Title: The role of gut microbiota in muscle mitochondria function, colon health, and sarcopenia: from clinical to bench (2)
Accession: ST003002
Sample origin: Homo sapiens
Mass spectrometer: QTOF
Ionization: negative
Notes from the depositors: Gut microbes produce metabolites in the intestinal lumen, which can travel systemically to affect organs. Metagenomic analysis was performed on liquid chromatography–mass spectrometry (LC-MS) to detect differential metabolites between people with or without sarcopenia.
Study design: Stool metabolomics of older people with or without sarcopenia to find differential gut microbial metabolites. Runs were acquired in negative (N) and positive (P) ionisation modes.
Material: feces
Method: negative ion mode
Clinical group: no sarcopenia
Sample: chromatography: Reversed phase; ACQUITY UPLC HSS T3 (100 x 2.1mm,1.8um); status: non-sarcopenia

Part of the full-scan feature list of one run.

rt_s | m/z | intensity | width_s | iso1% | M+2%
41 | 204.000 | 9.5e3 | 2 | - | -
41 | 485.048 | 4.3e3 | 2 | 48 | 48
41 | 176.981 | 3.9e3 | 2 | 15 | 41
41 | 318.991 | 2.5e3 | 2 | 24 | 52
41 | 304.000 | 2.4e3 | 1 | 33 | 33
41 | 397.008 | 2.7e3 | 2 | 31 | 37
42 | 249.978 | 5.5e3 | 3 | 8 | -
42 | 189.957 | 3.3e3 | 3 | - | -
42 | 201.026 | 1.3e5 | 3 | 12 | 8
42 | 343.037 | 9.0e4 | 3 | 27 | 23
42 | 283.028 | 1.4e4 | 2 | 15 | 12
42 | 141.017 | 8.3e3 | 3 | 6 | -
42 | 301.026 | 8.1e3 | 3 | 28 | 30
42 | 157.035 | 4.8e3 | 3 | - | -
42 | 523.016 | 3.6e3 | 2 | 36 | -
42 | 299.003 | 3.3e3 | 2 | 21 | -
42 | 425.039 | 3.0e3 | 2 | 43 | 34
42 | 145.098 | 2.9e3 | 4 | - | -
42 | 365.031 | 2.3e3 | 2 | 28 | -
42 | 381.005 | 2.2e3 | 2 | 18 | -
42 | 359.014 | 2.2e3 | 3 | - | -
42 | 507.042 | 2.0e3 | 2 | - | -
43 | 96.961 | 3.2e4 | 3 | - | -
44 | 79.958 | 3.8e3 | 3 | - | -
44 | 182.013 | 3.0e3 | 2 | - | -
44 | 78.960 | 2.3e4 | 3 | - | -
44 | 243.018 | 1.3e4 | 2 | 7 | -
44 | 132.031 | 3.1e3 | 3 | - | -
45 | 146.046 | 1.0e4 | 4 | 5 | -
45 | 227.023 | 9.4e3 | 2 | - | -
45 | 215.033 | 3.4e3 | 2 | 13 | 39
45 | 155.002 | 3.3e3 | 2 | - | -
45 | 226.039 | 2.5e3 | 3 | - | -
45 | 102.056 | 2.9e3 | 7 | - | -
45 | 228.036 | 2.5e3 | 3 | - | -
45 | 154.018 | 2.1e3 | 3 | - | -
46 | 343.037 | 1.2e4 | 2 | 37 | 29
46 | 201.026 | 1.0e5 | 2 | 13 | 9
46 | 283.028 | 6.9e3 | 2 | - | -
46 | 120.063 | 6.5e3 | 5 | - | -
